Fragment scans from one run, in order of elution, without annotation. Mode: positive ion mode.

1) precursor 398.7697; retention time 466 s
strong (>30%): 337.2035 319.1937
medium (5-30%): 355.2115 338.2068 331.2151 320.1934 313.2010 295.1933 184.0702 163.0139 124.9990 86.0949
weak (<5%): 181.0219

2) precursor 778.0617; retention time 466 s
strong (>30%): 722.4814 721.4791 597.4884 184.0718
medium (5-30%): 776.5281 775.5378 774.6581 774.5836 723.4844 723.3842 598.4886 479.3193 385.2660 185.0787 146.9814 86.0965
weak (<5%): 758.5612 502.3198

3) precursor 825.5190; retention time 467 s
strong (>30%): 184.0734
medium (5-30%): 780.5506 778.0318 764.5882 503.3365 502.3391 478.3243

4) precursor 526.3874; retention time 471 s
strong (>30%): 478.3288 337.2027 319.1928
medium (5-30%): 523.3125 502.3386 479.3352 399.2617 398.7582 355.2123 338.2029 331.2133 320.1943
weak (<5%): 524.3629 524.2990 503.3335 480.3331 419.2625 407.7684 341.1961 330.7313 321.1916 311.1853

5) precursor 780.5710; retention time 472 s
strong (>30%): 721.4769 597.4858 184.0719 146.9806
medium (5-30%): 723.4817 722.4791 598.4855 576.5095 575.5044 86.0951
weak (<5%): 599.4911 502.3290 478.3323 185.0752

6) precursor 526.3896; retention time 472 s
strong (>30%): 479.3329 478.3292 337.2032 319.1920
medium (5-30%): 523.3107 503.3339 399.2554 398.7598 355.2271 341.1910 338.2105 324.8936 320.1955 313.2041 271.1376 184.0731 123.0891 86.0919

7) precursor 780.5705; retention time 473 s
strong (>30%): 721.4794 597.4852 184.0716 146.9799
medium (5-30%): 722.4827 598.4901 576.5054 575.5018 86.0957
weak (<5%): 723.4861 599.4901 502.3296 185.0756

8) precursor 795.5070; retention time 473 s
strong (>30%): 184.0718
medium (5-30%): 185.0747
weak (<5%): 781.5748 780.5684 736.5700 653.5500 597.4809 575.4997 262.2640 186.0776

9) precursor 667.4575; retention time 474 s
strong (>30%): 184.0706
medium (5-30%): 665.3211 664.9330 608.4105 117.0884 86.0945

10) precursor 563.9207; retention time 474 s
strong (>30%): 478.3294 337.2018 319.1899
medium (5-30%): 503.3319 502.3243 479.3394 399.7652 399.2593 398.7562 355.2142 338.2102 226.9553

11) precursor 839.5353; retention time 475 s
strong (>30%): 781.5566 780.5537 184.0710
medium (5-30%): 837.6454 836.6808 835.6682 796.5081 782.5561 779.6076 778.6114 777.5936 776.5899 722.4720 721.4855 654.6080 652.6049 597.4950 576.5074 575.4961 502.3226 478.3332 86.0951
weak (<5%): 596.1949 577.4951 503.3384 432.2018

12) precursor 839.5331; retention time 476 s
strong (>30%): 781.5531 780.5530 721.4834
medium (5-30%): 837.6832 836.6793 835.6714 835.4820 796.5199 783.5619 782.5624 779.6230 777.5922 776.5953 737.4474 722.4781 652.6024 597.4839 586.2681 576.5035 575.5015 503.3401 502.3264 479.3347 478.3361 185.0725 184.0725 146.9818

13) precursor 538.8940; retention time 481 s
strong (>30%): 479.3303 478.3292 337.2037 319.1940
medium (5-30%): 537.3430 502.3295 480.3304 398.7594 355.2096 338.2068 320.2002 313.1956
weak (<5%): 504.3542 503.3343 399.2555 349.2350 321.1891 161.0957 127.1139

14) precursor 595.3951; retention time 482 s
strong (>30%): 337.2027 319.1923
medium (5-30%): 593.5336 575.5271 365.2230 355.2136 338.2070
weak (<5%): 576.5176 381.1993 325.2106 320.1942 104.1053

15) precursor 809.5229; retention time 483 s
strong (>30%): 184.0717
medium (5-30%): 806.5696
weak (<5%): 807.5682 747.4945 623.4965 185.0769

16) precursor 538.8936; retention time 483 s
strong (>30%): 537.3282 536.3249 478.3310 337.2055 319.1934
medium (5-30%): 537.2654 535.3234 502.3277 480.3380 479.3333 398.7606 355.2108 338.2085 320.1975
weak (<5%): 536.3994 399.7641 399.2650 356.2227 341.1927 339.2070 321.1901

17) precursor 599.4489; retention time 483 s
strong (>30%): 337.2036 319.1913
medium (5-30%): 355.2158 338.2041 320.1952
weak (<5%): 535.3177 413.8241 323.1402

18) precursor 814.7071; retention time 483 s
strong (>30%): 184.0714
medium (5-30%): 811.5104 810.5043 185.0754
weak (<5%): 812.5118

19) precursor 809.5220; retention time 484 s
strong (>30%): 184.0719
weak (<5%): 807.5720 806.5699

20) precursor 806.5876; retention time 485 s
strong (>30%): 184.0719
weak (<5%): 804.5547 747.4926 623.5005 185.0750 146.9821

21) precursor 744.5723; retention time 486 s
strong (>30%): 604.5389 603.5289 385.2746 184.0724
medium (5-30%): 725.5712 666.4789 605.5374 600.5068 599.5046 597.4871 575.5086 542.4919 364.2584 341.3058 313.2677 191.1291 185.0741 146.9817 143.0834 137.1315 124.9978 111.1128 109.1008 103.0720 97.0986 95.0810 83.0842 71.0841

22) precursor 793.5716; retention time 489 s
strong (>30%): 184.0715
medium (5-30%): 726.5546 725.5656 666.4836 185.0748
weak (<5%): 789.6248 780.5627 542.4975 86.0954

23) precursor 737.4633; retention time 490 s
strong (>30%): 184.0713
medium (5-30%): 735.4874 666.4828 599.5047 542.5021 186.0752 185.0729 133.0820 124.9990
weak (<5%): 694.5109 606.5631 600.5085 281.1010 237.1782 147.0995 146.9803 95.0842

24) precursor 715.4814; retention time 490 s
strong (>30%): 184.0720
medium (5-30%): 667.4893 667.4221 666.4838 542.4900 271.1866 147.0979 133.0829
weak (<5%): 514.3562 509.6585 409.2579 145.1178

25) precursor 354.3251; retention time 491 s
strong (>30%): 264.2689 184.0707
medium (5-30%): 185.0770 124.9979 99.0598 86.0956 82.0643 61.0094
weak (<5%): 265.2791

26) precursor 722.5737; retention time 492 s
strong (>30%): 666.4832
medium (5-30%): 720.4701 668.4867 667.4845 542.4920 184.0718 133.0846
weak (<5%): 720.6131 543.4947

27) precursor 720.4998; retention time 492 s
strong (>30%): 666.4844 542.4874 184.0726
medium (5-30%): 667.4918 543.4919 520.5085 185.0753 146.9804 89.0589 86.0947
weak (<5%): 542.4146 280.2634 186.0762 109.1006

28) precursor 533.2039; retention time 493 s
strong (>30%): 382.1809 231.1728 161.0950
medium (5-30%): 384.1818 383.1830 339.2460 232.1757 176.1154 175.1096 163.1001 162.0976
weak (<5%): 355.0844 352.1977 231.0083 164.0138 147.0763

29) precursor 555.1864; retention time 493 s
strong (>30%): 404.1645
medium (5-30%): 406.1624 405.1662

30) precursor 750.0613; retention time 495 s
strong (>30%): 611.5367 392.2899 385.2713 364.2609 361.2722
medium (5-30%): 750.0532 748.5312 747.6191 726.5629 725.5553 694.5123 693.4413 666.4862 613.5424 612.5469 608.5110 607.5101 605.5567 570.5227 508.2802 484.2807 393.2954 387.2773 386.2728 362.2750 203.1814 184.0710 133.0824

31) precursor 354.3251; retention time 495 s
strong (>30%): 264.2683 184.0716 124.9974
medium (5-30%): 265.2687 236.2345 191.1461 185.0777 98.9815 86.0965 82.0625 71.0719

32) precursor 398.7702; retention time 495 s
strong (>30%): 338.2049 337.2039 319.1927 184.0720
medium (5-30%): 397.2283 339.2089 331.2140 320.1997 313.2094 293.1518 264.2699 262.2502 226.0621 163.0147 124.9969 86.0919
weak (<5%): 321.1999 314.2180 303.1595 285.1010 275.1614 166.0585 149.9841 87.1045

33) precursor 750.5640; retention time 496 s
strong (>30%): 392.2926 385.2724 361.2731
medium (5-30%): 750.5622 748.5366 726.5541 725.5590 721.4769 694.5163 666.4888 612.5538 611.5430 608.5085 607.5068 386.2780 365.2595 364.2579 362.2754 184.0718
weak (<5%): 695.5046 693.4391 484.2773 466.3239 393.2867 363.2772 191.1310 123.1145 89.0600

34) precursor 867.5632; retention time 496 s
strong (>30%): 864.5338 809.6351 806.5537 804.5510 781.5547 780.5690 754.5938 753.5753 725.5840 725.5474 184.0691

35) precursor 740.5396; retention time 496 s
strong (>30%): 603.5380 184.0729
medium (5-30%): 725.5509 694.5180 667.4891 666.4813 604.5372 599.4995 597.4821 575.4988 542.4924 313.2789 247.1466 146.9789 133.0876 111.1140 95.0853
weak (<5%): 721.4886 718.9461 543.4934 502.3297 177.1095

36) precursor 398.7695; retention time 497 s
strong (>30%): 337.2020 319.1932 184.0706
medium (5-30%): 370.7408 362.2571 355.2078 338.2043 331.2046 320.2009 313.2055 295.1956 185.0730 163.0120 124.9987
weak (<5%): 341.2034 322.2049 240.1377 166.0622 162.9463 125.0945 79.0531

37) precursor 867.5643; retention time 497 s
strong (>30%): 809.6438 807.5786 806.5675 781.5670 780.5491 753.5977 726.5675 725.5560 694.5179 666.4735 623.5040 133.0842
medium (5-30%): 667.4854 626.5965 184.0701

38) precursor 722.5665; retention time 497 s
strong (>30%): 666.4839
medium (5-30%): 667.4889 542.4900 184.0710 133.0830
weak (<5%): 668.4932 89.0601

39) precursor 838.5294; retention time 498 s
strong (>30%): 835.6649 781.5566 780.5535 776.5970 725.5576 184.0720
medium (5-30%): 836.6815 834.6024 778.6116 777.5903 722.4829 721.4817 666.4828 654.6204 653.6257 652.6014 651.5285 624.5020 597.4802 576.5137 575.5042 478.3280 322.1894 185.0717 161.1217 146.9821 105.1109 86.0946

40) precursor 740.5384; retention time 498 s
strong (>30%): 603.5349 184.0715
medium (5-30%): 726.5502 725.5588 666.4849 607.3816 604.5344 600.5026 599.5078 599.4548 597.4852 542.4848 513.2994 306.2779 185.0710 146.9758 133.0841 89.0576
weak (<5%): 721.4677 571.5408 570.5294 543.4907 444.2097 369.1886 86.0968

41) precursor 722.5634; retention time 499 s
strong (>30%): 667.4884 666.4836
medium (5-30%): 668.4926 542.4875 184.0730 86.0956
weak (<5%): 722.5547 720.5485 543.5010 413.2617 180.1044 146.9798 133.0830 117.0907 89.0578

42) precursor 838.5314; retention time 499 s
strong (>30%): 835.6630 781.5512 780.5516 776.5916 721.4800 184.0723
medium (5-30%): 836.6740 836.6116 836.5240 835.5027 785.4674 782.5662 778.6075 777.5997 726.5477 725.5570 722.4794 666.4945 653.6166 652.6001 598.5029 597.4827 576.5179 575.5026 261.0810 146.9789 133.0825 86.0958

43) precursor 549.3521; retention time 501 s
strong (>30%): 547.3210 365.1852 341.1688 331.2164 313.2027 295.1935
medium (5-30%): 547.4573 525.3547 513.2912 293.1659

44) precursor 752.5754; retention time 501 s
strong (>30%): 361.2737 184.0721
medium (5-30%): 725.5596 694.5164 611.5418 393.2946 392.2917 386.2723 362.2777
weak (<5%): 726.5566 612.5516 484.2790 385.2740 89.0593

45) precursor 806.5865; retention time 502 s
strong (>30%): 184.0716
medium (5-30%): 747.4940 623.4996 146.9802
weak (<5%): 185.0758

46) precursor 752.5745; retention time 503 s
strong (>30%): 361.2722 184.0724
medium (5-30%): 725.5536 695.5127 694.5168 694.4667 612.5391 611.5382 393.2937 392.2928 385.2734 362.2775
weak (<5%): 750.5466 726.5667 703.5770 693.4472 608.5123 569.4472 484.2814 386.2767 363.2807 269.2227 133.0877 89.0615

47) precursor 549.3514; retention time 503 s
strong (>30%): 547.6298 513.3527 513.3040 341.1760 313.1998 295.1931 181.0294

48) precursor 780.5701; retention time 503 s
strong (>30%): 184.0717
medium (5-30%): 722.4824 721.4774 598.4863 597.4873 146.9797
weak (<5%): 575.5056 185.0748 86.0954

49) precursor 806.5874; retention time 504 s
strong (>30%): 184.0719
medium (5-30%): 747.4999
weak (<5%): 623.5016 185.0748 146.9806

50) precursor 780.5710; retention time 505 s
strong (>30%): 184.0719
medium (5-30%): 722.4827 721.4807 597.4848 575.5015 146.9806
weak (<5%): 598.4887 185.0746

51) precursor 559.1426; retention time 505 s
strong (>30%): 557.3779 501.3888 357.0678 287.0024 283.1847 226.0376 223.0598 213.1552

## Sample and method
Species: Homo sapiens
Mass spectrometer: maXis
Preparation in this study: Stool extracted overnight at 4 C in 70% methanol with sulfamethoxazole standard, diluted 1:4; Kinetex C18 UPLC, Bruker maxis qTOF, positive mode, data-dependent MS2.
Clinical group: inflammatory bowel disease
Material: blood serum
Title: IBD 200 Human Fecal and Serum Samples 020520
